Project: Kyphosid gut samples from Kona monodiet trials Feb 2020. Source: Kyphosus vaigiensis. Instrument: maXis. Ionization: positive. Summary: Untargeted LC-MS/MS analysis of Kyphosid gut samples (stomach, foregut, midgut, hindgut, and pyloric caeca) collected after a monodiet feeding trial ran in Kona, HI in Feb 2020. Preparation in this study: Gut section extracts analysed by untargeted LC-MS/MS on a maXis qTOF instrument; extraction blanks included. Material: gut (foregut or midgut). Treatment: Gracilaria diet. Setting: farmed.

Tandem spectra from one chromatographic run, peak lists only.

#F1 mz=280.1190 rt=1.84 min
{"msms": [[91.0540,3],[94.0389,2],[97.0276,2],[110.0689,1],[119.0341,2],[120.0806,5],[123.0650,1],[130.0630,3],[131.0587,1],[136.0620,35],[137.0461,22],[150.0775,100],[151.0592,1],[151.0797,3],[156.0813,2],[198.0941,1],[216.1013,2],[234.1145,3],[262.1088,2]]}

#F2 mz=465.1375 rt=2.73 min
{"msms": [[102.0541,8],[132.0119,8],[140.0536,10],[159.0930,12],[160.0417,30],[170.0595,10],[172.0414,9],[182.0284,17],[184.0432,19],[185.0502,20],[196.0433,14],[198.0581,27],[200.0386,85],[201.0397,15],[201.1246,16],[203.1057,36],[204.1020,15],[205.1086,8],[215.1367,9],[222.1149,17],[231.1000,33],[239.1161,19],[240.1239,10],[308.0974,9],[326.1082,21],[344.1167,100],[345.1190,31],[346.1131,12]]}

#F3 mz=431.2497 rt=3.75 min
{"msms": [[86.0957,9],[101.0703,3],[102.0541,2],[120.0806,2],[128.1070,4],[129.1031,3],[130.0490,1],[132.1019,2],[143.1177,3],[159.0786,2],[171.1130,2],[173.1288,39],[174.1317,4],[183.1493,6],[185.1658,1],[187.0742,2],[187.1081,3],[187.1440,5],[189.1243,1],[197.1298,4],[201.1238,5],[215.1401,12],[216.1419,1],[229.1205,2],[229.1553,100],[230.1580,12],[231.1605,1],[243.1342,4]]}

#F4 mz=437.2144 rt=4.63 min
{"msms": [[86.0934,6],[104.1063,6],[109.0633,8],[110.0713,7],[117.0678,5],[120.0794,9],[127.0333,8],[135.0814,6],[137.0450,6],[151.0710,6],[153.0533,13],[161.0961,7],[172.0439,11],[184.0726,15],[185.0982,8],[187.0784,6],[197.0779,8],[246.1330,6],[283.1198,9],[286.1101,9],[339.1394,17],[368.1450,15],[421.2215,7],[434.2214,6],[434.2949,9],[435.1988,18],[435.2361,20],[437.2162,100]]}

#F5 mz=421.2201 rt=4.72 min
{"msms": [[86.0956,14],[91.0528,6],[110.0690,5],[117.0685,7],[120.0803,11],[126.0219,5],[129.1038,9],[155.0872,9],[156.0750,9],[184.0746,11],[191.0850,5],[200.1102,6],[267.1229,6],[295.1191,6],[419.2035,19],[421.2203,100]]}

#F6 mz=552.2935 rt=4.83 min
{"msms": [[86.0956,4],[104.1062,26],[105.0683,1],[105.1079,2],[124.9996,4],[137.0603,1],[151.1120,1],[156.0759,1],[161.0965,1],[184.0738,100],[185.0766,4],[249.1870,1],[258.1107,3],[277.1789,3],[284.0403,3],[288.1031,1],[365.1273,1],[392.0984,1],[414.1714,1],[416.1877,2],[431.1788,1],[432.1840,2],[464.1559,3],[534.2831,9],[535.2832,3],[550.2693,1],[550.3914,1],[552.2939,29]]}

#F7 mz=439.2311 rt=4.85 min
{"msms": [[84.0791,4],[86.0962,4],[105.0683,3],[121.0662,2],[127.0306,3],[131.0864,4],[132.0129,3],[141.0750,2],[151.0673,2],[155.0822,3],[159.0816,3],[183.0654,2],[184.0732,5],[186.1075,3],[199.1109,2],[201.1280,3],[229.1517,3],[245.1301,3],[269.0986,3],[286.1059,2],[319.2266,4],[328.1534,2],[421.2204,3],[423.2339,2],[436.2400,4],[437.2144,20],[437.3039,3],[439.2313,100]]}

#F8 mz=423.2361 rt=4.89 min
{"msms": [[84.0804,10],[86.0953,6],[104.1062,3],[110.0714,5],[120.0809,3],[126.0206,3],[145.0992,4],[161.0944,3],[165.1019,3],[183.0635,3],[184.0746,9],[185.0967,3],[205.1221,4],[225.1239,3],[236.2054,3],[277.1464,3],[278.2119,14],[279.2175,3],[295.1165,4],[378.1748,3],[379.2911,6],[380.3035,3],[403.2080,4],[405.2266,3],[421.2210,74],[423.2361,100]]}

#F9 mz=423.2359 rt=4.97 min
{"msms": [[79.0545,4],[84.0793,13],[103.0547,4],[104.1071,6],[119.0863,5],[126.0219,7],[129.0682,4],[133.0636,5],[145.0995,7],[156.1387,5],[157.1000,5],[159.0809,4],[184.0730,14],[185.0923,4],[200.1264,4],[263.1609,4],[278.2112,8],[294.2443,4],[295.1193,4],[314.1377,6],[336.2514,16],[337.2563,5],[385.1914,5],[406.1866,6],[420.2506,6],[421.2208,99],[421.3056,4],[423.2357,100]]}

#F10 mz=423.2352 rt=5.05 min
{"msms": [[104.1082,4],[147.1195,3],[156.1380,2],[157.1040,2],[183.0630,5],[184.0729,20],[188.1456,2],[253.0938,2],[295.1124,3],[336.2552,4],[404.3163,5],[405.2285,2],[420.2411,3],[421.2194,28],[421.2540,9],[423.2353,100]]}

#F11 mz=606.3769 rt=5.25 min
{"msms": [[86.0956,4],[104.1065,33],[105.1095,1],[124.9999,3],[184.0738,100],[185.0769,6],[258.1103,2],[303.2692,2],[331.2643,4],[332.2661,1],[405.3033,1],[570.3552,4],[571.3592,2],[588.3663,48],[589.3690,16],[590.3718,4],[606.3760,6]]}

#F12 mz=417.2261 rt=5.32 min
{"msms": [[119.0827,2],[129.1028,2],[130.0692,2],[185.0938,2],[196.1697,13],[263.1256,2],[265.1078,2],[293.1379,2],[347.1494,4],[398.2327,2],[399.2161,7],[401.2261,2],[415.2100,6],[417.2252,100]]}

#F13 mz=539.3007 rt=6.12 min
{"msms": [[86.0956,5],[104.1062,22],[105.1120,1],[124.9990,7],[184.0735,100],[185.0765,3],[258.1110,2],[405.3141,5],[406.3145,1],[423.3238,20],[424.3280,6],[425.3316,1],[441.3339,70],[442.3375,21],[443.3409,3],[457.3297,2],[459.3444,89],[460.3475,29],[461.3539,4],[481.2326,1],[524.3136,4]]}

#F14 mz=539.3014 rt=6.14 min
{"msms": [[86.0967,3],[104.1064,12],[124.9992,3],[184.0738,51],[185.0771,3],[258.1086,1],[357.2001,1],[405.3155,3],[423.3245,16],[424.3266,5],[441.3354,70],[442.3388,19],[443.3420,4],[457.3324,3],[458.3288,2],[459.3450,100],[460.3475,27],[461.3506,5],[477.3526,1],[481.2302,2],[524.3125,2]]}

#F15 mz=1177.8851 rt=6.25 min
{"msms": [[339.2689,3],[357.2797,100],[358.2830,26],[359.2860,3],[375.2900,10],[376.2934,3],[393.3005,2],[785.5911,2],[786.5945,1]]}

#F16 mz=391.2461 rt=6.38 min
{"msms": [[371.2580,13],[372.2571,2],[373.2129,2],[389.1933,2],[389.2668,100],[391.2452,36]]}

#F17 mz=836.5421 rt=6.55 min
{"msms": [[86.0956,1],[104.1065,20],[105.1098,1],[146.9820,2],[313.2744,1],[459.2493,54],[460.2523,13],[461.2545,2],[518.3223,100],[519.3259,27],[520.3268,4]]}

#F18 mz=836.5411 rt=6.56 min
{"msms": [[86.0956,1],[104.1065,21],[105.1098,1],[146.9817,2],[313.2750,2],[459.2491,54],[460.2530,13],[461.2547,2],[518.3221,100],[519.3257,28],[520.3276,5]]}

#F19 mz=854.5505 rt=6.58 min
{"msms": [[86.0955,2],[104.1065,23],[105.1093,1],[146.9813,2],[313.2734,2],[457.2726,2],[459.2488,48],[460.2517,11],[461.2556,1],[472.2540,2],[496.3364,1],[516.3436,4],[517.3486,1],[518.3215,100],[519.3250,26],[520.2640,2],[520.3271,5],[530.3167,2],[531.3248,2],[532.3291,2],[533.3334,1]]}

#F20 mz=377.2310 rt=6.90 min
{"msms": [[135.0797,2],[375.2516,12],[377.2304,100]]}

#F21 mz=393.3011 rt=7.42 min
{"msms": [[95.0870,1],[97.0661,2],[109.1006,1],[111.0457,1],[121.1021,1],[123.1194,1],[135.0826,1],[137.0576,1],[149.1342,1],[151.0766,1],[152.0834,2],[155.0134,1],[163.1487,1],[165.0906,1],[179.1460,1],[194.1288,1],[208.1503,1],[347.2977,1],[375.2288,1],[375.2906,24],[376.2945,5],[391.2190,3],[393.3006,100]]}

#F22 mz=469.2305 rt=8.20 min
{"msms": [[124.9370,13],[146.0613,3],[156.9634,43],[159.0911,5],[174.9771,2],[188.0694,14],[189.0733,2],[205.0970,3],[212.9903,7],[225.0746,2],[301.2116,2],[437.2045,52],[438.2084,16],[439.2100,4],[466.3288,5],[467.3240,7],[469.2308,100]]}

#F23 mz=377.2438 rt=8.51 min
{"msms": [[375.2940,3],[377.2418,100]]}

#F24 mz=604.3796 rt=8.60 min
{"msms": [[184.8897,7],[195.0996,5],[377.2368,8],[437.2126,6],[548.3212,7],[602.3654,49],[604.3828,100]]}

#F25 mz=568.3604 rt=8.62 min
{"msms": [[83.0853,1],[85.0647,1],[85.0997,3],[86.0965,1],[88.0381,5],[95.0849,1],[98.9836,5],[104.1062,4],[106.0482,3],[109.1019,2],[123.1166,2],[155.0105,16],[173.0210,11],[184.0740,19],[184.8859,2],[185.8929,2],[247.2439,1],[265.2489,1],[309.3178,2],[350.3419,2],[383.3533,100],[384.3557,26],[385.3593,3],[396.3473,10],[397.3503,4],[463.3156,5],[464.3209,2],[566.4160,2]]}

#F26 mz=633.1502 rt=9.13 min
{"msms": [[127.0397,2],[145.0505,4],[184.8931,3],[633.1494,100]]}

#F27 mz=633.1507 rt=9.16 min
{"msms": [[184.8884,6],[284.8134,5],[633.1500,100]]}

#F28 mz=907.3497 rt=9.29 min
{"msms": [[515.1962,1],[738.5566,1],[907.3503,100]]}

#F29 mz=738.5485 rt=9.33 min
{"msms": [[184.0755,3],[184.8877,1],[282.2771,3],[283.2850,1],[284.8114,1],[300.2912,1],[301.2946,2],[380.3132,3],[439.3886,2],[506.6811,1],[536.5054,2],[554.5128,3],[555.5181,7],[556.5251,3],[573.5244,3],[738.5483,100]]}

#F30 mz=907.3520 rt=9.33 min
{"msms": [[284.8143,2],[562.5222,4],[563.5264,1],[580.5303,6],[581.5345,1],[738.5527,8],[739.5597,3],[740.5570,1],[907.3492,100]]}

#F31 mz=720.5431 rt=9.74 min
{"msms": [[184.0731,5],[190.9026,13],[264.2682,5],[265.2745,9],[384.7374,6],[385.7373,5],[519.4944,7],[537.5020,5],[717.5002,5],[720.5388,100]]}

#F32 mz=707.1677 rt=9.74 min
{"msms": [[357.0644,5],[707.1686,100]]}

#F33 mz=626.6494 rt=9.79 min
{"msms": [[190.9010,25],[191.9049,4],[208.9125,5],[270.2072,4],[311.2938,9],[341.2440,4],[349.2735,7],[382.3329,6],[394.9685,5],[415.9737,4],[456.3412,15],[457.3457,5],[477.9908,6],[478.9947,6],[540.0061,5],[541.0025,21],[542.0157,11],[559.0139,7],[570.4183,16],[571.4279,4],[623.0341,100],[624.0336,74],[625.0413,9]]}

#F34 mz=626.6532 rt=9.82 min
{"msms": [[190.9032,31],[208.9165,4],[284.8158,4],[289.9458,4],[290.8333,4],[311.2986,10],[331.9564,6],[341.2454,9],[382.3345,13],[415.9794,5],[416.9801,5],[456.3487,6],[459.2857,4],[477.0077,6],[477.9865,5],[478.9948,6],[480.0108,4],[540.0097,4],[541.0118,11],[542.0097,8],[559.0223,7],[622.0257,5],[623.0326,100],[624.0330,88],[625.0421,15]]}

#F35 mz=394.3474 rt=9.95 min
{"msms": [[134.0972,10],[322.2532,10],[323.2650,4],[394.3483,100]]}

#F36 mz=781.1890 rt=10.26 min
{"msms": [[284.8145,4],[781.1882,100]]}

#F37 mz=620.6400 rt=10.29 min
{"msms": [[168.0039,4],[190.9017,5],[204.9726,4],[267.9447,3],[269.9370,4],[274.9315,4],[284.8149,5],[287.9474,9],[289.9446,5],[291.9401,4],[331.9557,11],[333.9467,4],[351.9588,9],[353.9568,5],[373.9678,3],[393.9714,18],[395.9681,5],[413.9804,12],[415.9743,15],[455.9893,19],[456.9947,5],[457.9811,5],[475.9953,24],[477.9915,42],[478.9884,3],[540.0075,100],[541.0133,11],[558.0182,26]]}

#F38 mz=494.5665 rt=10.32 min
{"msms": [[158.1523,5],[162.9061,7],[252.2723,11],[264.2710,61],[265.2740,16],[282.2797,13],[284.8153,6],[494.5666,100]]}

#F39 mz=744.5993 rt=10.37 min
{"msms": [[135.1144,2],[244.0801,3],[247.2424,2],[252.2688,17],[253.2722,4],[264.2701,100],[265.2731,16],[266.2847,2],[282.2812,14],[300.2853,3],[342.7760,4],[347.0982,2],[534.5209,7],[535.5275,3],[546.5246,21],[547.5270,13],[548.5391,6],[549.5394,2],[564.5340,17],[565.5383,6],[566.5400,3],[726.5902,8],[727.5826,5]]}

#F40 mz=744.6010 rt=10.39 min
{"msms": [[190.9011,5],[244.0820,6],[252.2711,16],[253.2718,5],[264.2701,100],[265.2718,27],[266.2772,8],[282.2817,16],[283.2846,6],[284.8115,7],[300.2939,7],[534.5211,17],[546.5236,38],[547.5244,11],[548.5466,5],[564.5407,13],[565.5361,8],[576.4977,5],[727.6021,5]]}

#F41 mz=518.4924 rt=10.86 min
{"msms": [[252.2734,8],[264.2702,100],[265.2725,20],[282.2808,18],[290.2861,6],[515.3595,9],[518.4941,4]]}

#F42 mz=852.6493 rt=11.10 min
{"msms": [[158.9642,3],[216.9240,3],[226.9500,6],[347.0974,2],[352.8023,2],[852.6505,100]]}

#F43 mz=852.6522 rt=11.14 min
{"msms": [[158.9642,3],[175.0354,2],[216.9213,3],[226.9501,4],[311.0027,2],[352.7988,2],[852.6523,100]]}

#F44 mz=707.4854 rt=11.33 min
{"msms": [[90.9769,4],[158.9653,5],[162.0538,3],[200.9535,24],[216.9223,4],[226.9512,8],[243.9482,3],[336.9322,6],[639.4974,100],[640.5001,45],[641.5038,9],[707.4772,3]]}

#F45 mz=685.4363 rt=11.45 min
{"msms": [[685.4359,100]]}

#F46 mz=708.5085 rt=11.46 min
{"msms": [[90.9762,7],[158.9655,11],[175.0377,5],[200.9525,38],[226.9520,9],[336.9265,11],[439.2056,18],[440.2035,7],[495.2670,86],[496.2678,24],[497.2713,8],[551.3276,77],[552.3258,37],[553.3210,6],[574.5174,10],[607.3912,100],[608.3942,33],[609.3998,7],[610.4096,4],[639.4954,35],[640.4999,12],[663.4535,75],[664.4594,41],[665.4685,6]]}

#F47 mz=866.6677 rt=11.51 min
{"msms": [[90.9761,2],[158.9655,6],[226.9523,20],[227.9554,1],[294.9389,2],[320.8664,2],[362.9286,5],[392.8829,2],[430.9125,3],[864.6674,1],[866.6700,100]]}

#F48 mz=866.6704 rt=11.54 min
{"msms": [[90.9763,1],[158.9641,2],[226.9530,13],[362.9262,2],[430.9161,2],[864.6490,2],[866.6710,100]]}

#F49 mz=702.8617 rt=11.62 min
{"msms": [[90.9759,7],[158.9639,28],[181.0853,3],[200.9544,5],[226.9515,100],[227.9574,4],[228.9548,5],[294.9382,3],[362.9318,12],[430.9099,4],[497.2614,9],[634.4200,3]]}

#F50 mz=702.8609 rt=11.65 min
{"msms": [[90.9750,10],[158.9642,22],[200.9513,4],[226.9519,100],[227.9566,4],[294.9449,3],[311.0068,2],[362.9251,12],[430.9102,3],[497.2609,9]]}

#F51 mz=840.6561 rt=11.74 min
{"msms": [[90.9741,2],[158.9648,7],[200.9527,6],[226.9523,72],[227.9552,2],[282.2814,6],[294.9402,5],[300.2892,2],[336.9253,2],[362.9284,28],[363.9276,3],[430.9153,27],[431.9196,2],[498.9051,3],[566.8902,2],[664.6181,4],[665.6271,2],[682.6278,3],[683.6407,2],[837.6640,2],[838.6275,2],[840.6538,100]]}
